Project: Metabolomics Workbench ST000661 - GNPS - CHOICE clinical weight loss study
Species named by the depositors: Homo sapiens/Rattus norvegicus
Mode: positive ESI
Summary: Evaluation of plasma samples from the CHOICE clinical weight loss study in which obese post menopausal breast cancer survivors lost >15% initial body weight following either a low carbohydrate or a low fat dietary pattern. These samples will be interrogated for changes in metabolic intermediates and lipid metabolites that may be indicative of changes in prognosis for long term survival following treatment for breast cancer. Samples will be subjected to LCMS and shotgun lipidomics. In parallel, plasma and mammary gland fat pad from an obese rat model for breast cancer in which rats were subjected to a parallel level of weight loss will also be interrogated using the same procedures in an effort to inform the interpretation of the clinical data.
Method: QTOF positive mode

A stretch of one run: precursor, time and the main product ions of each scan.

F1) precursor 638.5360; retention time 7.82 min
**large (> 30 %)** 341.268	603.523	638.536
**medium (10–30 %)** 339.286	379.284	407.315	533.456	561.487
**small (≤ 10 %)** 123.119	263.239	337.277	338.280	340.296	341.296	355.282	365.278	367.285	381.306	393.298	547.471	547.504	621.531

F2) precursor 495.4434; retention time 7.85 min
**large (> 30 %)** 495.438
**small (≤ 10 %)** 165.163

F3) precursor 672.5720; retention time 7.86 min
**large (> 30 %)** 381.302	551.502	672.567
**medium (10–30 %)** 239.236	313.275	355.277	398.302	399.304	549.504	552.510	553.512
**small (≤ 10 %)** 211.210	265.269	327.251	327.284	353.274	355.293	397.296	521.456	549.467	551.548	551.584

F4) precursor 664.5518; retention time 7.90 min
**large (> 30 %)** 664.559
**medium (10–30 %)** 367.285	407.315	559.474	629.538	647.551
**small (≤ 10 %)** 313.272	314.276	315.276	316.270	369.299	379.284	381.301	389.304	390.312	391.310	393.299	496.268	552.331	573.497	587.496	608.396

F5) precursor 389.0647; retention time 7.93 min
**large (> 30 %)** 116.969	195.037
**medium (10–30 %)** 371.055
**small (≤ 10 %)** 134.979	152.989	329.009	389.066

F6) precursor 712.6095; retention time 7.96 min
**large (> 30 %)** 439.304	439.338	467.374	523.478	551.503	579.524
**medium (10–30 %)** 365.306	411.305	412.315	413.318	437.326	438.329	578.520	652.457
**small (≤ 10 %)** 239.234	367.322	387.282	410.027	453.354	467.397	578.542	695.570

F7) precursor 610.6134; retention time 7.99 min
**large (> 30 %)** 313.274	337.274	575.503
**medium (10–30 %)** 263.236	264.267	311.256
**small (≤ 10 %)** 81.072	99.120	109.102	133.101	163.146	195.034	257.246	282.279	319.258	339.283	339.302	340.271	577.517	593.521

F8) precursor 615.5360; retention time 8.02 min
**large (> 30 %)** 580.528	615.539
**medium (10–30 %)** 510.457
**small (≤ 10 %)** 262.253	313.274	314.277	315.278	316.283	339.292	340.292	341.300	342.274	342.299	355.282	356.289	369.304	370.305	538.491	578.521	578.698	579.524	598.545

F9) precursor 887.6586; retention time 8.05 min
**large (> 30 %)** 715.545	727.547	775.573
**medium (10–30 %)** 543.427	577.517	631.474	741.563	761.547	869.712
**small (≤ 10 %)** 576.509	607.488	675.516	757.563	769.589	783.617	799.600	827.613	827.633	827.667	851.675	869.656	884.866

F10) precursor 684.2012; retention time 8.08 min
**large (> 30 %)** 429.090	684.203
**medium (10–30 %)** 341.018	355.068	379.284	381.300	601.519
**small (≤ 10 %)** 147.064	207.031	221.085	245.227	263.238	265.250	266.996	281.050	324.983	337.277	400.990	407.316	415.038	491.439	573.486

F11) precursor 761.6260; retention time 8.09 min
**large (> 30 %)** 184.074	277.218	467.412	505.392	589.482	743.618
**medium (10–30 %)** 533.419	561.452	603.531	701.535
**small (≤ 10 %)** 185.078	241.198	259.207	479.367	505.353	551.499	576.508	577.516	589.534	603.552	617.520	743.550

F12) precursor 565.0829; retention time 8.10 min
**large (> 30 %)** 195.036	371.055
**medium (10–30 %)** 329.007
**small (≤ 10 %)** 116.969	184.856	192.900	268.951	295.002	310.995	353.042	565.083

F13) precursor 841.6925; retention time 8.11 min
**large (> 30 %)** 841.693
**medium (10–30 %)** 184.073	195.036	613.482
**small (≤ 10 %)** 116.969	196.039	277.215	543.404	544.399	547.470	559.441	561.452	587.469	629.605	656.563	683.518	717.573	727.585	781.598	823.681	824.643	839.035

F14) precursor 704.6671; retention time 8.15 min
**large (> 30 %)** 407.316	704.668
**medium (10–30 %)** 59.064	355.289	356.291	379.285	489.393	517.425	599.496	603.540	627.532	687.526	687.550
**small (≤ 10 %)** 84.046	184.073	263.241	357.294	384.315	431.309	599.531	669.542	686.515

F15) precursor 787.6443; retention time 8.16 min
**large (> 30 %)** 787.644
**medium (10–30 %)** 184.073	615.499
**small (≤ 10 %)** 185.077	277.217	491.399	493.424	493.459	503.371	505.387	507.402	531.398	533.426	559.436	561.445	575.510	587.468	589.488	617.512	649.570	727.547	769.633

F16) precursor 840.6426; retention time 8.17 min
**large (> 30 %)** 195.036	655.567	657.627	781.613
**medium (10–30 %)** 655.616	656.619	780.623	781.564	823.632
**small (≤ 10 %)** 116.969	184.076	481.356	493.425	507.366	507.392	543.412	577.522	657.573	763.637	780.599	782.198	805.650

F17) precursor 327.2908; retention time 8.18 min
**large (> 30 %)** 327.291
**medium (10–30 %)** 253.250
**small (≤ 10 %)** 57.074	71.088	71.101	81.072	98.987	271.260

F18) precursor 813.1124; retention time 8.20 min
**large (> 30 %)** 264.268	265.272	491.369	601.524	620.623	631.610	632.636	650.629
**medium (10–30 %)** 266.274	282.277	491.399	493.390	493.411	517.378	533.455	613.482	618.999	619.634	630.620	631.635	634.621
**small (≤ 10 %)** 341.301

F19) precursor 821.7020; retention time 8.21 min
**large (> 30 %)** 821.707
**medium (10–30 %)** 184.073	762.635
**small (≤ 10 %)** 124.999	264.265	493.431	522.385	539.372	601.539	604.527	608.627	636.584	638.641	738.629	786.627	786.668	797.667	797.700	804.626	804.680	815.647	815.701

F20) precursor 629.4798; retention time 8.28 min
**large (> 30 %)** 355.284	356.288	552.506
**medium (10–30 %)** 383.314	384.319	412.350	440.381	524.474	629.471
**small (≤ 10 %)** 95.088	239.236	240.240	293.212	411.345	439.376	467.408	468.413	495.441	496.444	523.471	551.501	627.542

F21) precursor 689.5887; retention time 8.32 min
**large (> 30 %)** 341.295	341.310	342.307	601.521	629.545	654.545	672.570
**medium (10–30 %)** 262.223	296.248	313.259	314.253	353.312	388.287	433.311	601.501	629.523	671.568
**small (≤ 10 %)** 149.128	687.420

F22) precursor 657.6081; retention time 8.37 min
**large (> 30 %)** 355.283	356.289	357.290	381.300	382.302	383.306	384.310	552.498	580.528
**medium (10–30 %)** 358.292	385.322	386.324	409.332	410.336	411.337	412.341	549.489	551.493	577.518	579.527
**small (≤ 10 %)** 550.487	578.521

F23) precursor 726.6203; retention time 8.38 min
**large (> 30 %)** 577.518	605.547	726.616
**medium (10–30 %)** 339.291	409.333
**small (≤ 10 %)** 239.235	265.252	313.274	341.305	381.299	395.317	425.331	425.344	427.334	453.358	467.410	551.505	579.538	587.511	607.548	708.566	709.608

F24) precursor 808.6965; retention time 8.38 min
**large (> 30 %)** 519.439	573.487	773.665	808.692
**medium (10–30 %)** 493.425	575.500	601.519	791.668
**small (≤ 10 %)** 184.072	491.407	495.439	509.413	511.425	521.456	534.422	535.427	545.457	547.468	549.486	577.512	591.490	755.658

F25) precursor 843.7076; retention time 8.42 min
**large (> 30 %)** 843.699
**medium (10–30 %)** 195.036	549.487	587.468
**small (≤ 10 %)** 116.968	184.075	196.040	277.217	544.404	546.424	561.451	563.467	589.482	615.497	631.625	658.582	663.648	719.578	741.557	811.633	825.695	826.663

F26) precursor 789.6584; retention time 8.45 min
**large (> 30 %)** 495.441	533.421	589.483	789.659
**medium (10–30 %)** 277.216	561.453	771.649
**small (≤ 10 %)** 184.073	239.236	259.205	313.273	333.247	351.252	449.331	505.392	515.414	532.405	571.470	604.542	617.517	665.536	743.577

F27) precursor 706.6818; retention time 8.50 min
**large (> 30 %)** 409.332	435.348	489.393	519.440	573.488
**medium (10–30 %)** 407.316	463.378	491.410	517.423	545.456	689.571
**small (≤ 10 %)** 59.064	95.087	121.103	135.117	237.221	245.226	263.237	437.363	601.518	671.562	706.688

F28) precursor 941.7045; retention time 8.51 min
**large (> 30 %)** 781.593	941.705
**medium (10–30 %)** 769.595	795.609	829.616
**small (≤ 10 %)** 513.349	525.356	575.497	597.482	656.497	739.585	768.590	785.583	786.606	811.601	815.600	823.644	837.662	853.612	869.700	881.693	938.730

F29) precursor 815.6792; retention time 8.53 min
**large (> 30 %)** 815.684
**medium (10–30 %)** 184.074	521.456	615.498	797.664
**small (≤ 10 %)** 259.208	277.217	531.404	533.420	541.465	559.435	561.451	587.464	589.484	597.489	653.662	675.553	677.571	691.550	715.591	769.597	813.106

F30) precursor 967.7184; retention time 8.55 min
**large (> 30 %)** 807.609	967.720
**medium (10–30 %)** 795.608	821.623	855.633
**small (≤ 10 %)** 503.374	515.371	525.359	601.517	623.502	682.514	783.609	794.602	806.592	811.602	837.614	841.614	849.649	863.676	879.632	907.696	964.630

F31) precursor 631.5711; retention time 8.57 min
**large (> 30 %)** 262.254	263.257	613.610
**medium (10–30 %)** 250.254	280.263	281.267
**small (≤ 10 %)** 251.257	264.268	265.272	293.211	368.389	369.392	601.610	629.621

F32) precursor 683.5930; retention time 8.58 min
**large (> 30 %)** 578.514	683.593
**medium (10–30 %)** 383.315	384.318	385.321	407.316	408.319	409.323	410.326	577.512
**small (≤ 10 %)** 133.100	239.239	264.239	265.243	381.294	382.304	386.322	386.345	575.501	576.508	606.536	666.563

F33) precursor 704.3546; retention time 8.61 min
**large (> 30 %)** 184.071	407.310	407.323	409.334

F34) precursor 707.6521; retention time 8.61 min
**large (> 30 %)** 407.315	408.319	409.331	410.334	602.521
**medium (10–30 %)** 601.517	690.573
**small (≤ 10 %)** 71.052	95.087	121.102	135.117	145.086	245.225	246.229	263.236	264.240	265.252	266.255	574.489	600.613	672.561	705.359

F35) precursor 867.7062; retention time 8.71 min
**large (> 30 %)** 867.708
**medium (10–30 %)** 613.482	849.697
**small (≤ 10 %)** 277.216	531.440	539.444	557.458	571.474	573.487	585.465	587.466	589.483	595.472	611.465	629.474	727.587	743.581	753.601	767.618	864.968

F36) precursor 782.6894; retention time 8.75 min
**large (> 30 %)** 184.073	435.350	467.408	495.438	509.417	523.468	537.451	565.481	577.514	593.507
**medium (10–30 %)** 397.334	437.358	480.389	526.416	551.497	551.518	589.519	599.504	747.640	765.578
**small (≤ 10 %)** 509.385	549.478

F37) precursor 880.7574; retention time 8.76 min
**large (> 30 %)** 880.748
**medium (10–30 %)** 551.503	589.482	845.721
**small (≤ 10 %)** 277.216	467.371	507.405	548.474	549.480	561.486	598.488	599.494	600.505	601.511	607.495	617.513	721.597	739.664	827.711	829.722	862.743	877.966

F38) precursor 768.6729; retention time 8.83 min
**large (> 30 %)** 467.372	495.401	579.534	627.538	768.664
**medium (10–30 %)** 184.071	577.520
**small (≤ 10 %)** 282.276	313.266	341.295	341.311	389.303	430.375	451.364	463.385	465.898	469.367	487.380	490.388	549.491	563.498	575.505

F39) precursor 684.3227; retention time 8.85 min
**large (> 30 %)** 383.315	384.320	409.330	410.335	578.523	579.526
**medium (10–30 %)** 385.323	411.340	577.520
**small (≤ 10 %)** 95.086	149.130	239.238	265.253	266.256	381.301	382.302	383.101	409.039	550.489	606.566	666.576	682.460

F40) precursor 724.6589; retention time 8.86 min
**large (> 30 %)** 59.064	60.084	361.272
**medium (10–30 %)** 364.263	722.344
**small (≤ 10 %)** 59.087	60.063	203.184	451.351	577.526	707.513	722.359

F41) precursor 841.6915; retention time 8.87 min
**large (> 30 %)** 841.692
**medium (10–30 %)** 277.217	547.473	561.453	613.484
**small (≤ 10 %)** 151.111	179.143	285.242	351.253	549.485	559.438	575.501	585.451	587.465	615.497	656.571	717.567	823.693	839.004

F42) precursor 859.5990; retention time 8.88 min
**large (> 30 %)** 195.035	562.457	614.483	842.696
**medium (10–30 %)** 277.216	547.468	548.475	561.450	602.526	613.479	799.631	841.694	859.589
**small (≤ 10 %)** 116.969	575.508	576.509	585.448	586.464	588.466	601.514	769.588	839.666

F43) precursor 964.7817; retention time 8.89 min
**large (> 30 %)** 964.783
**medium (10–30 %)** 493.389	603.535
**small (≤ 10 %)** 229.143	265.251	339.290	463.380	491.375	495.405	503.373	505.389	507.405	519.405	531.404	539.393	553.409	565.408	577.520	579.534	838.682	852.696	961.720

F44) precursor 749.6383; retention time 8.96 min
**large (> 30 %)** 435.347	437.363	601.520	749.634
**medium (10–30 %)** 59.064	489.391
**small (≤ 10 %)** 135.120	184.074	263.237	265.254	337.278	339.296	439.376	491.385	491.413	492.377	493.404	507.403	517.428	537.474	547.484	577.509

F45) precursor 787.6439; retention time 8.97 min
**large (> 30 %)** 531.404	787.635
**medium (10–30 %)** 507.406	575.499
**small (≤ 10 %)** 184.074	185.077	263.238	313.276	439.355	457.369	466.387	475.386	505.370	505.390	513.399	533.417	577.504	673.548	741.553	759.660	769.635	769.665

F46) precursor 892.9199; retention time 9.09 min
**large (> 30 %)** 563.504	575.478	615.498	841.726	857.743
**medium (10–30 %)** 574.493	576.506	577.514	589.484	601.485	602.522	603.527	619.510	839.716	874.754	875.759
**small (≤ 10 %)** 277.217	559.472	573.487	599.503	605.480	618.516

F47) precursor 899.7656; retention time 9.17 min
**large (> 30 %)** 899.762
**medium (10–30 %)** 617.508	881.756
**small (≤ 10 %)** 277.217	339.288	573.487	575.504	577.517	599.499	600.507	601.519	602.530	603.533	604.536	605.549	615.499	616.504	619.522	799.680	855.739	882.751	882.776

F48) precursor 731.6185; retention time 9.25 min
**large (> 30 %)** 731.617
**medium (10–30 %)** 475.377	713.604
**small (≤ 10 %)** 184.073	264.270	265.273	277.217	313.275	333.169	333.183	339.285	351.188	383.323	401.338	419.352	421.335	439.359	451.383	502.495	503.507	671.452	729.341

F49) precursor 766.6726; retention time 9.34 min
**large (> 30 %)** 766.672
**medium (10–30 %)** 467.396	493.404	577.511
**small (≤ 10 %)** 466.396	468.386	468.408	469.406	490.398	491.398	492.402	494.426	520.439	575.488	576.505	578.521	579.519	603.513	604.536	605.538	625.520	749.644

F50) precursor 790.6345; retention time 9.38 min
**large (> 30 %)** 491.407	492.413	493.416	600.507	601.510	773.657
**medium (10–30 %)** 490.398	599.503	602.522	603.525
**small (≤ 10 %)** 263.237	264.241	489.393	494.429	495.432	518.430	519.432	573.481	575.496	755.642	772.656	788.177

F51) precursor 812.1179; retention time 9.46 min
**large (> 30 %)** 618.006
**medium (10–30 %)** 184.070	441.983	467.410	515.904	551.490	782.627
**small (≤ 10 %)** 185.078	264.267	311.243	353.048	479.405	515.927	551.515	552.499	575.957	580.528	627.571	782.652

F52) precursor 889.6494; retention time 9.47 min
**large (> 30 %)** 575.499	576.506	615.495	616.500	872.741
**medium (10–30 %)** 277.215	577.518	578.520	589.480	590.483	591.495	592.500	854.730	871.739
**small (≤ 10 %)** 195.035	573.487	574.488	598.488	600.500	602.513	617.518	618.513

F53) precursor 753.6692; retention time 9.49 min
**large (> 30 %)** 753.661
**small (≤ 10 %)** 59.066	392.303	393.288	452.379	453.398	454.383	455.394	479.419	493.425	497.405	521.447	547.481	566.514	575.500	578.512	580.534	717.602	735.566

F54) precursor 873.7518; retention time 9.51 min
**large (> 30 %)** 617.513	873.753
**medium (10–30 %)** 577.518	579.533	589.482	591.497
**small (≤ 10 %)** 277.216	279.233	571.468	575.503	576.507	578.520	590.486	593.511	599.506	600.511	603.531	615.499	616.502	619.528	749.627	855.744

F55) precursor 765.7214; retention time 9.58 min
**large (> 30 %)** 467.409	468.412	491.408	492.413	575.502	576.506
**medium (10–30 %)** 465.393	466.397	519.440	520.444	547.472	548.475	578.521	604.537
**small (≤ 10 %)** 155.143	263.237	264.240	493.423	494.428	577.517	748.653	763.253

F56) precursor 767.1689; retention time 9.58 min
**large (> 30 %)** 467.408	468.412	469.416	492.411	493.416	576.505	577.510
**medium (10–30 %)** 466.396	491.409	520.441	521.446	548.475	549.478	575.501
**small (≤ 10 %)** 263.237	264.238	465.391	494.426	519.441	578.521	579.523	605.541

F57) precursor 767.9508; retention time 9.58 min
**large (> 30 %)** 468.411	469.415	470.418	492.412	493.416	494.419	577.509	578.512
**medium (10–30 %)** 467.404	491.408	521.445	522.449	549.476	550.480	576.505
**small (≤ 10 %)** 466.395	520.441	548.474	579.524	580.529	605.540	606.542

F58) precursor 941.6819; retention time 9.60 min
**large (> 30 %)** 195.035	577.522	591.495	599.505	600.509	602.523	617.516	626.518	923.770	924.769
**medium (10–30 %)** 575.499	593.503	601.514	603.527	625.523	628.537	642.514	644.528	668.534	825.671	906.774	941.668

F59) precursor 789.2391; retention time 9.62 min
**large (> 30 %)** 491.408	493.427	601.523
**medium (10–30 %)** 519.437	545.460	575.499	599.509	604.544	771.641	773.664	773.688
**small (≤ 10 %)** 184.074	400.992	489.395	519.463	521.447	527.488	547.468	549.485	573.494	601.558	603.531

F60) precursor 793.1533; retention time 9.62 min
**large (> 30 %)** 492.413	493.419	494.429	495.432	602.523	603.526
**medium (10–30 %)** 491.409	518.428	519.433	520.444	521.446	574.490	575.495	577.508	601.519	775.672
**small (≤ 10 %)** 546.460	547.464	548.477	549.477	576.506	605.539
